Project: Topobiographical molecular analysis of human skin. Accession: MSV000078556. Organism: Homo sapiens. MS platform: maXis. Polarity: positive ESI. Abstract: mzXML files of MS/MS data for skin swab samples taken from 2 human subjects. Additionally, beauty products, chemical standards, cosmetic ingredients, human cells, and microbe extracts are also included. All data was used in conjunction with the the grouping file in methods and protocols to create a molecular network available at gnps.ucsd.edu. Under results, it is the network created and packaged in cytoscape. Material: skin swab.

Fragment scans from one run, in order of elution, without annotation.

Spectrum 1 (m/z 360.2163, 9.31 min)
    Peak m/z    Abundance
     99.1148          1.6
    105.0333         41.5
    105.9773          1.2
    106.0381          2.4
    107.0360          1.2
    107.9642          1.2
    118.9797          1.0
    119.9903          1.3
    123.0454          1.4
    163.0760        100.0
    164.0798         15.5
    165.0769          1.9
    166.0777          1.4
    221.1176          1.3
    225.1507          1.3
    231.1809          1.1
    244.9376          1.2
    357.3364          1.1

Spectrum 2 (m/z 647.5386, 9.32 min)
    Peak m/z    Abundance
    117.0886          6.0
    173.1514         12.9
    251.1121          4.4
    261.2020          5.2
    278.2178          4.4
    281.2556          4.7
    289.2470          4.7
    292.2117          4.5
    337.1040        100.0
    338.1098         10.9
    365.1371          6.7
    366.1397          4.9
    421.2839          5.2
    644.4506          5.2
    644.9509          6.7
    645.4678          7.7
    645.8165          7.4
    647.5471         13.7

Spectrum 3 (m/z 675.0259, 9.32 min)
    Peak m/z    Abundance
    109.0987          2.5
    115.1103          2.5
    173.1566          2.8
    283.2619         10.8
    337.1045         56.6
    338.1079          3.5
    365.1367        100.0
    366.1379          4.2
    367.3578          2.9
    395.3679          2.6
    400.2992          2.6
    405.3150          2.7
    475.3450          2.9
    590.2949          2.7
    666.4683          3.4
    671.4803         10.2
    672.4869          5.6
    672.5679          3.6

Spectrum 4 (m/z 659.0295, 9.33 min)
    Peak m/z    Abundance
    115.1125         25.1
    117.0893         31.0
    173.1538        100.0
    214.1554         27.7
    231.1941         48.0
    233.1738         41.3
    269.7190         21.8
    270.2207         19.9
    272.1985         18.1
    298.7392         30.6
    309.2795         18.4
    327.7637         18.4
    330.2356         17.0
    415.3237         17.0
    655.9951         63.8
    656.4976         99.6
    656.9995         52.1
    657.5063         30.6

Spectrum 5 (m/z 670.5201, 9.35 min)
    Peak m/z    Abundance
    115.1128          4.9
    173.1528          8.7
    214.1573          2.4
    272.1960          3.0
    311.2173          3.0
    369.2590          2.2
    371.2354          3.6
    429.2821          2.8
    445.3090          2.2
    658.4807          3.5
    658.9774          6.5
    659.4734          2.4
    666.5137          2.6
    666.9883        100.0
    667.4894         86.9
    667.9908         47.7
    668.4919         14.2
    668.9940          6.5

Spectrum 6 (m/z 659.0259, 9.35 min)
    Peak m/z    Abundance
    115.1130         37.0
    117.0906         17.2
    173.1529        100.0
    175.1327         29.3
    185.1351         14.8
    214.1562         37.9
    231.1972         47.0
    233.1742         35.2
    243.1771         38.2
    289.2382         24.3
    290.2449         15.4
    291.2111         15.1
    309.2792         14.5
    310.2813         14.5
    387.2659         14.2
    401.2309         16.9
    656.0020         16.9
    657.4766         14.2

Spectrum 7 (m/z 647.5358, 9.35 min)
    Peak m/z    Abundance
    115.1112          6.8
    145.0729          4.5
    173.1537         10.4
    175.1311          6.5
    231.1947          6.0
    233.1695          6.0
    253.2231          4.5
    255.2379          5.0
    281.2408          5.6
    297.2921          4.2
    337.1048        100.0
    338.1092         10.7
    366.1404          4.4
    610.5067          4.7
    644.5027          4.5
    644.5804         12.9
    645.4586          8.7
    645.5998          5.7

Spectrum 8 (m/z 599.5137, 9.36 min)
    Peak m/z    Abundance
    107.0505          4.5
    135.0694          4.2
    149.1329          5.8
    155.0969          4.7
    167.1075          8.5
    187.1968          4.7
    195.1027          8.0
    208.1429          4.3
    269.2479          4.3
    277.1820          8.5
    295.1880         26.0
    296.1935          8.5
    335.8888          4.2
    365.1402         11.0
    411.3630        100.0
    412.3638         24.5
    500.3206          4.2
    563.4692          6.0

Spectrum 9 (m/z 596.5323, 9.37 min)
    Peak m/z    Abundance
    107.0463          6.0
    125.0930          7.1
    133.1010         11.8
    135.0093          6.0
    139.1175         12.1
    195.1004          6.3
    215.1422          6.3
    271.7068          6.6
    295.1900         32.9
    312.2211          6.3
    407.3710          6.6
    411.3629        100.0
    412.3669         11.5
    507.8511          6.3
    576.5685          7.9
    593.5117         15.9
    594.4420          6.6
    594.5368          8.5

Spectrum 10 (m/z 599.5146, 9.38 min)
    Peak m/z    Abundance
    131.0720          5.8
    151.1131          6.2
    173.1095          5.8
    195.1004         10.1
    197.9392          5.8
    235.1335          6.5
    259.1719          6.2
    267.2302          7.7
    295.1862         10.1
    297.1968          6.7
    309.2841          6.7
    310.3129          6.7
    337.0988          8.9
    365.1367         22.8
    402.2308          6.7
    411.3645        100.0
    412.3642         36.9
    413.3715         12.2

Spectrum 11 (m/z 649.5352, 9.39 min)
    Peak m/z    Abundance
    107.9699          2.3
    117.0918          4.0
    153.1273          2.4
    173.1545          3.3
    311.2845          2.3
    337.1052        100.0
    338.1060         14.6
    339.1117          2.5
    348.2880          2.4
    365.1223          2.5
    366.1394          3.1
    576.5224          2.6
    590.3770          2.5
    640.4531          2.3
    645.4793          2.8
    646.4383          3.2
    647.4321          3.4
    649.5407          2.7

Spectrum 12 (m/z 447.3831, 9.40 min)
    Peak m/z    Abundance
     99.1129          3.9
    107.9689          4.3
    121.0291          7.9
    141.1651         12.6
    149.0242        100.0
    149.8922          4.7
    150.0267          9.6
    167.0340         49.3
    168.0383          4.1
    231.1538          4.1
    305.3249          4.1
    307.1854          6.2
    308.2012          4.1
    365.1360         14.4
    393.3409          4.1
    406.3486          4.7
    433.2084          6.2
    445.2893          4.1

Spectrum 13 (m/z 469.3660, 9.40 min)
    Peak m/z    Abundance
    133.0827         55.0
    207.0956         52.5
    214.9732         52.5
    240.2618         52.5
    253.1200         55.0
    301.9264         57.5
    314.1881         47.5
    329.1765         52.5
    451.3608        100.0
    467.1794         50.0

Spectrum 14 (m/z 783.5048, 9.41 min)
    Peak m/z    Abundance
    168.1055          5.0
    175.1323          5.2
    223.2039          6.3
    243.9400          5.7
    251.1487          5.2
    255.2300          8.5
    297.2840          5.0
    321.2403          5.9
    337.1051        100.0
    338.1075         21.8
    360.2402          5.2
    365.1269          7.2
    379.3783          5.0
    403.9275          5.0
    432.2834          5.2
    439.3601          5.0
    469.3312         12.4
    780.5643          5.7

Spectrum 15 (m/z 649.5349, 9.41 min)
    Peak m/z    Abundance
     99.0812          2.9
    117.0532          3.0
    117.0941          3.4
    174.1024          2.7
    175.1306          3.4
    201.1127          2.9
    234.1834          3.2
    269.7253          2.9
    297.0612          3.2
    298.7324          2.9
    337.1044        100.0
    338.1097         19.4
    339.1103          5.3
    356.2926          2.9
    646.4993          5.2
    647.4439          6.9
    647.5363          5.2
    649.5437          8.4

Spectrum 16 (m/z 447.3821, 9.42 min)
    Peak m/z    Abundance
    107.9637          3.1
    121.0303          4.1
    141.1630          3.1
    149.0229        100.0
    150.0284          6.8
    155.9921          3.1
    167.0343         38.5
    168.0366         11.5
    169.0425          2.9
    171.1038          2.9
    242.9255          2.9
    243.0929          3.2
    307.1940          4.0
    354.8454          3.2
    365.1334          7.1
    366.1330          3.1
    400.1244          3.2
    405.3632          3.9

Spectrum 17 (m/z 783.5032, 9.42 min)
    Peak m/z    Abundance
    111.0805          8.9
    175.1270          7.8
    231.1961          9.3
    255.2343         12.0
    337.1039        100.0
    338.1130         24.8
    341.2666          8.5
    434.2904          8.9
    469.3175         16.3
    470.3283          8.9
    569.4410          8.9
    577.9365          8.1
    586.8993          8.1
    602.0964         12.8
    641.9333          8.9
    780.6099         10.1
    780.6500         13.6
    781.6533         13.6

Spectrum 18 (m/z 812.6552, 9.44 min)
    Peak m/z    Abundance
    115.1125          6.7
    117.0889          6.0
    173.1544         12.0
    231.1956          3.7
    233.1744          3.8
    283.2634          6.0
    289.2383          2.7
    291.2168          3.5
    298.7354          2.6
    311.2151          4.2
    327.7692          2.6
    365.1339          9.0
    801.0941          3.1
    808.6770          3.6
    809.6132         75.0
    810.1174        100.0
    810.6159         43.4
    811.1204         19.9

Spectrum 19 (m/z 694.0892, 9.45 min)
    Peak m/z    Abundance
    117.0905         67.2
    137.1325         40.6
    173.1511        100.0
    229.1932         37.5
    233.1734         76.6
    250.2560         45.3
    255.2281         89.1
    272.2020         45.3
    278.1815         39.1
    322.2459         40.6
    337.1081         59.4
    381.1097         60.9
    527.4077         43.8
    684.8143         42.2
    687.0794         37.5
    691.0093         57.8
    691.5059         70.3
    692.5203         68.8

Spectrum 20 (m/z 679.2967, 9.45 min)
    Peak m/z    Abundance
     95.0910          1.9
    117.0906          1.7
    141.1138          1.7
    214.1548          1.9
    272.2053          1.7
    337.1052         50.1
    338.1093         15.8
    339.1096          4.1
    355.1039          2.0
    358.2617          1.8
    358.7737          1.7
    365.1363        100.0
    366.1403         23.1
    367.1451          3.5
    663.4626          2.7
    676.4529          2.4
    677.5329          2.3
    677.5827          3.7

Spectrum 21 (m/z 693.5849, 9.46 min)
    Peak m/z    Abundance
    115.1101         81.2
    173.1522         59.3
    174.1602         27.1
    233.1737         36.4
    255.2282         40.6
    283.2630         36.4
    309.2777         36.4
    385.8028         29.2
    685.0203        100.0
    685.5187         40.6
    686.0281         30.2
    687.5020         40.6
    689.6097         29.2
    690.5145         41.6
    690.6050         40.6
    690.9731         36.4
    691.5314         53.1
    692.0016         43.7

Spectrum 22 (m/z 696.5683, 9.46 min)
    Peak m/z    Abundance
    115.1100         11.6
    117.0885         10.1
    173.1561         10.1
    232.1980         10.1
    255.2356         10.7
    310.2817         13.6
    353.0876          9.9
    381.1106         15.7
    685.0248         10.1
    685.5185         22.3
    686.0254         10.7
    687.9899         11.0
    692.5500         14.8
    693.5322        100.0
    694.0308         99.7
    694.5344         46.6
    694.6415         12.8
    695.0353         20.9

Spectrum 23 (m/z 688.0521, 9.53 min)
    Peak m/z    Abundance
    115.1115         29.4
    117.0915         11.5
    173.1543         41.9
    174.1562         12.2
    185.1351         11.5
    231.1944         29.1
    233.1749         19.6
    269.7204         12.5
    298.7342         24.3
    307.2468         14.9
    328.2625         15.2
    347.2843         13.5
    384.2888         11.5
    685.0208         57.8
    685.1569         10.8
    685.5164        100.0
    686.0198         25.3
    686.5048         38.2

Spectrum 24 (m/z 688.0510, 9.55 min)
    Peak m/z    Abundance
    115.1110         26.6
    173.1527         75.9
    174.1590         24.9
    175.1313         18.7
    231.1976         22.8
    233.1741         21.2
    243.1761         19.5
    272.1949         20.3
    289.2339         19.5
    298.7386         48.6
    301.7213         19.9
    328.2688         21.6
    357.2799         19.5
    405.3138         17.8
    685.0170         93.4
    685.5153        100.0
    686.0272         40.3
    686.5193         29.5

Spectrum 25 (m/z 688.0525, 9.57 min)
    Peak m/z    Abundance
    115.1122         32.6
    117.0905         13.8
    173.1533         48.5
    231.1946         24.7
    232.1993          9.6
    243.1784          9.1
    269.7176         14.9
    289.2366         15.7
    298.7402         20.4
    301.2184         12.8
    328.2575          9.6
    330.7417          9.4
    405.3204         14.1
    685.0150        100.0
    685.5174         55.1
    685.8627          8.9
    686.0266         26.6
    686.5165         21.1

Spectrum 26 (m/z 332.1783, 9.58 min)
    Peak m/z    Abundance
    105.0340         30.5
    106.0387          5.9
    149.0597        100.0
    150.0629         19.3
    151.0701          3.7
    191.1069          5.7
    197.1118          4.1
    209.1192          4.1
    277.2238          4.5

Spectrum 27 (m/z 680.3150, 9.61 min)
    Peak m/z    Abundance
    173.1542          1.6
    241.2164          1.3
    243.0986          1.6
    283.2642          1.6
    337.1041         49.9
    338.1072         10.4
    339.1107          1.6
    365.1360        100.0
    366.1402         18.8
    367.1389          1.9
    663.4468          1.2
    676.5202          1.5
    676.6045          2.3
    676.9974          1.1
    677.4756          1.4
    677.6697          1.1
    677.8286          1.1
    678.5038          1.9

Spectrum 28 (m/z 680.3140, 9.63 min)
    Peak m/z    Abundance
    117.0922          1.9
    173.1510          2.3
    214.1511          3.1
    233.1799          4.4
    253.8448          2.3
    283.2701          2.7
    337.1046         50.2
    338.1075         10.3
    339.1136          3.8
    365.1363        100.0
    366.1387         29.8
    367.1442          4.2
    383.1399          2.2
    463.3686          2.0
    483.8617          1.9
    676.6086          2.1
    677.6188          2.1
    678.5061          6.3

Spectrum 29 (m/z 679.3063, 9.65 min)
    Peak m/z    Abundance
    173.1516          2.8
    233.1806          2.6
    255.2311          2.9
    283.2654          4.2
    284.2641          2.4
    290.7253          2.0
    309.2879          1.9
    337.1057         44.5
    338.1090          8.8
    339.1069          3.1
    365.1363        100.0
    366.1389         23.8
    367.1380          5.1
    371.2425          1.9
    391.3052          1.9
    675.9843          2.2
    676.6022          2.4
    677.6214          2.4

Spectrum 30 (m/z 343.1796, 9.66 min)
    Peak m/z    Abundance
    104.9463          3.3
    105.0334         37.1
    106.0370          2.4
    107.9678          2.7
    123.9425          2.8
    143.1160          2.9
    155.1093          2.8
    161.1014          2.5
    163.0757        100.0
    164.0796         21.2
    165.0765          2.7
    181.1264          3.3
    221.1147          2.7
    249.1407          2.7
    249.2191          3.3
    283.1844          3.3
    311.1822          2.9
    311.2238          3.1

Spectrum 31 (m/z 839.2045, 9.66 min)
    Peak m/z    Abundance
    115.1124         63.5
    117.1199         41.3
    133.0896         47.6
    155.0969         41.3
    173.1530         68.2
    175.1309         63.5
    227.1992         55.6
    231.1989         71.4
    233.1741         66.7
    310.2757         49.2
    445.3060         42.9
    835.6438         69.8
    835.7084         47.6
    836.9243         47.6
    837.1257         55.6
    837.5693         42.9
    837.6307         68.2
    837.6699        100.0

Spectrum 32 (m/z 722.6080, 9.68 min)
    Peak m/z    Abundance
    117.0920         55.6
    173.1525         54.8
    175.1334         25.0
    231.1876         27.4
    233.1798         29.8
    283.2659         96.8
    284.2712         38.7
    307.2631         27.4
    381.1102         95.1
    714.0378         46.8
    715.5382         33.1
    719.9252         24.2
    720.0049         46.0
    720.2996         23.4
    720.4924         29.8
    720.5252         49.2
    720.6330        100.0
    721.0208         24.2

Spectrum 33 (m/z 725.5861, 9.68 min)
    Peak m/z    Abundance
    117.0903         15.3
    173.1544         29.6
    175.1312          8.4
    233.1785          9.9
    356.7916          7.1
    357.2912          6.4
    365.1328          7.9
    381.1098         17.5
    382.1172          8.4
    632.4677          7.1
    714.5390          9.6
    722.3091          9.1
    722.5512        100.0
    723.0539         85.4
    723.1775          6.4
    723.5520         55.4
    723.8668          8.1
    724.0466         25.1

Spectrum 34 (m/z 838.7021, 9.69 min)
    Peak m/z    Abundance
    115.1135         56.4
    117.0920         63.7
    175.1307         49.1
    203.1704         47.3
    231.1958         58.2
    233.1760         70.9
    267.2582         47.3
    297.2714         43.7
    309.2780        100.0
    310.2763         60.0
    349.2593         69.1
    365.1579         43.7
    468.1034         45.5
    807.8809         49.1
    834.7014         61.8
    835.7115         87.3
    837.0247         47.3
    837.1230         67.3

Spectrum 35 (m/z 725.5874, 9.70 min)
    Peak m/z    Abundance
    115.1109          4.9
    173.1556          7.4
    175.1331          3.8
    231.1967          4.7
    233.1754          3.8
    269.7114          4.4
    283.2616          6.2
    381.1086          7.0
    417.2253          4.1
    714.0366          7.1
    714.5354          6.8
    717.0186          4.7
    721.5513          4.5
    722.0568          4.0
    722.5536        100.0
    723.0522         68.3
    723.5599         24.5
    724.0500         16.0

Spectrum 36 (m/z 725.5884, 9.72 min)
    Peak m/z    Abundance
    115.1103          5.2
    117.0910          9.4
    173.1535         11.4
    175.1319          6.4
    231.1971          5.2
    233.1712          3.2
    251.1956          3.4
    298.7367          5.0
    381.1130          7.9
    429.2765          3.9
    714.0421         10.5
    714.5339          8.7
    717.0123          4.0
    721.8899          4.8
    722.5505         95.0
    723.0535        100.0
    723.5550         44.4
    724.0544         14.6

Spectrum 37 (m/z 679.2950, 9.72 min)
    Peak m/z    Abundance
    163.0797          1.8
    233.1779          2.6
    243.1052          1.7
    271.2580          2.3
    274.1736          2.1
    283.2635          4.7
    299.2479          1.8
    337.1053         46.8
    338.1062         17.2
    339.1105          2.6
    355.9360          1.9
    360.2740          1.9
    365.1360        100.0
    366.1394         24.7
    367.1401          5.6
    368.1418          2.1
    676.6044          2.4
    677.5998          3.1

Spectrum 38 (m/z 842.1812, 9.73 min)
    Peak m/z    Abundance
    115.1133         10.1
    117.0913         15.0
    137.1011         10.9
    173.1496         35.0
    227.2030         14.3
    228.2069          9.8
    231.1906         17.3
    233.1738         16.2
    243.2185         10.1
    341.2739         10.5
    371.2387         15.4
    429.2935         13.2
    838.6348         67.3
    839.1356        100.0
    839.6330         75.5
    840.1324         35.0
    840.5928         11.7
    840.6436         24.4

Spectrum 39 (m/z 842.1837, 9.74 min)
    Peak m/z    Abundance
    115.1115         11.6
    117.0908         17.1
    157.1238         11.3
    173.1550         16.6
    174.1558          8.3
    175.1333         10.6
    231.1943         17.1
    356.7728          6.5
    371.2356          7.8
    387.2759         10.3
    429.2890         11.3
    541.3671          8.3
    832.5983          6.8
    838.6371         64.3
    839.1325        100.0
    839.6362         72.4
    840.1501         27.9
    840.6425         14.6

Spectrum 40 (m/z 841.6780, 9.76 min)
    Peak m/z    Abundance
    115.1136          9.4
    117.0905          9.6
    118.0987         11.1
    173.1539         23.3
    174.1653          5.6
    227.1997          8.5
    231.1965          7.7
    270.7278          6.2
    289.2378          6.0
    311.2267         10.7
    365.1337          5.8
    476.3426          6.0
    491.3470          6.0
    837.7272          6.2
    838.6327         84.2
    839.1374        100.0
    839.6392         76.7
    840.1405         28.4

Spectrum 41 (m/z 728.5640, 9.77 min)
    Peak m/z    Abundance
    115.1113          7.6
    117.0916          4.4
    173.1531          5.7
    214.1554          3.2
    231.1942          1.8
    272.1985          2.1
    301.2156          4.6
    365.1373          2.7
    371.2362          2.2
    383.1126          1.7
    429.2816          1.7
    503.3582          1.7
    717.0169          1.8
    725.0284         57.0
    725.5316        100.0
    726.0330         35.7
    726.5358         16.3
    727.0240          3.9

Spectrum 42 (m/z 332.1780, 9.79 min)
    Peak m/z    Abundance
    100.1249          3.7
    105.0343         37.8
    106.0372         10.2
    123.9381          4.1
    149.0597        100.0
    150.0645         24.8
    151.0628          3.7
    210.1499          3.9
    223.1416          3.2
    252.0047          3.4
    268.2637          3.9
    269.2056          3.7
    272.8716          3.1
    277.1876          3.4
    330.2720          3.6
    330.3010          3.2

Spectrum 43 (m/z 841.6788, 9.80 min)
    Peak m/z    Abundance
     99.0793          5.1
    115.1124         15.2
    117.0905          8.6
    173.1529         37.3
    175.1342          7.9
    231.1927         11.8
    233.1765          9.0
    269.2515          5.4
    299.2449          5.3
    463.3844          6.4
    704.6155          6.4
    727.5207          7.3
    838.6339         70.6
    839.1359        100.0
    839.2401          8.3
    839.5529          6.4
    839.6351         65.9
    840.1360         31.5

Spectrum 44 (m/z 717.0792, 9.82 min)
    Peak m/z    Abundance
    115.1110         54.4
    173.1511         33.5
    175.1322         25.3
    231.1970         45.6
    233.1731         29.7
    234.1791         20.9
    243.9415         19.6
    283.2609         63.9
    291.2158         24.0
    298.7431         21.5
    323.2507         19.0
    330.2486         24.7
    356.7872         27.9
    659.4760         19.0
    714.0388         93.0
    714.5364        100.0
    715.0408         41.8
    715.5529         21.5

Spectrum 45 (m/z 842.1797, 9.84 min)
    Peak m/z    Abundance
    115.1116         43.2
    117.0898         16.8
    173.1526         41.1
    175.1349         15.4
    215.1627          9.6
    227.2079         13.2
    231.1915         14.3
    233.1771         20.0
    298.7393          9.6
    349.2461         13.6
    369.2639         12.5
    445.3088         10.4
    735.5215         11.1
    838.6319         91.5
    839.1360         89.7
    839.6370        100.0
    840.1367         67.5
    840.6365         15.7

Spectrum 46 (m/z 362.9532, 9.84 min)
    Peak m/z    Abundance
     92.0543          4.8
    104.0459          6.2
    105.0331         50.8
    107.9647          4.8
    149.0172          5.3
    163.0753        100.0
    164.0788         40.0
    226.9520         15.4
    227.1780          4.6
    227.9518          4.6
    233.0773          4.6
    288.2895          5.5
    316.0127          5.7
    320.2255          4.6
    343.1553          8.1
    344.1592         12.3
    345.1969          4.6
    361.2497          5.1

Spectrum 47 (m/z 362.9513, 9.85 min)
    Peak m/z    Abundance
    104.9219          4.9
    105.0331         41.1
    106.0379          9.3
    132.9911          5.3
    148.8668          4.4
    151.0898          5.1
    163.0751        100.0
    163.1012          4.4
    164.0804         34.8
    165.0829          7.4
    226.9558         22.0
    230.8971          4.6
    231.9284          5.6
    237.1410          5.3
    243.0929          9.5
    244.0985          4.9
    278.9913          5.6
    321.1691          4.4

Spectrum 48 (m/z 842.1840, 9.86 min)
    Peak m/z    Abundance
    115.1132         20.6
    117.0918         17.6
    173.1543         24.6
    175.1332         13.3
    231.1966         28.9
    233.1732         12.0
    265.9633         10.3
    291.2136         10.3
    298.9181          9.3
    371.2461         12.3
    406.3368          9.0
    429.2806         12.0
    501.3355         10.0
    838.6389        100.0
    839.1353         88.7
    839.6415         91.4
    840.1351         40.2
    840.6443         13.0

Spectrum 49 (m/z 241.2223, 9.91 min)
    Peak m/z    Abundance
    105.0357         55.0
    115.9629         72.5
    123.1168         55.0
    126.9732         47.5
    137.9615         50.0
    149.1069         62.5
    154.9607         50.0
    163.0705        100.0
    163.1315         52.5
    168.9856         55.0
    178.9601         50.0
    181.0220         50.0
    192.9114         55.0
    198.0455         65.0
    206.2026         52.5
    210.9229         57.5
    216.9687         52.5
    218.0683         75.0

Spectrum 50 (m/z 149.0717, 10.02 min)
    Peak m/z    Abundance
     96.9728          6.2
     97.9956          7.1
    105.0412         42.9
    105.9734          6.2
    106.0409          5.6
    110.0189          6.8
    112.9854          6.8
    114.9764          5.4
    116.9763          6.5
    117.0537          6.8
    128.9633          6.2
    130.0157          5.4
    130.9790         14.1
    132.0139         14.1
    137.0374          6.5
    140.9637          5.6
    146.9704          5.4
    149.0718        100.0

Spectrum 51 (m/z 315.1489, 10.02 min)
    Peak m/z    Abundance
    105.0419         32.3
    106.0451          7.3
    149.0712        100.0
    150.0764         17.4
    162.1479          6.3
    210.9280          7.9
    223.2303          7.3
    238.9111          6.3
    249.9863          6.0
    270.1540          6.6
    281.9333          6.0
    284.7043          7.9
    294.9294          7.0
    295.0011          6.0
    295.2197          7.0
    313.1281          6.3
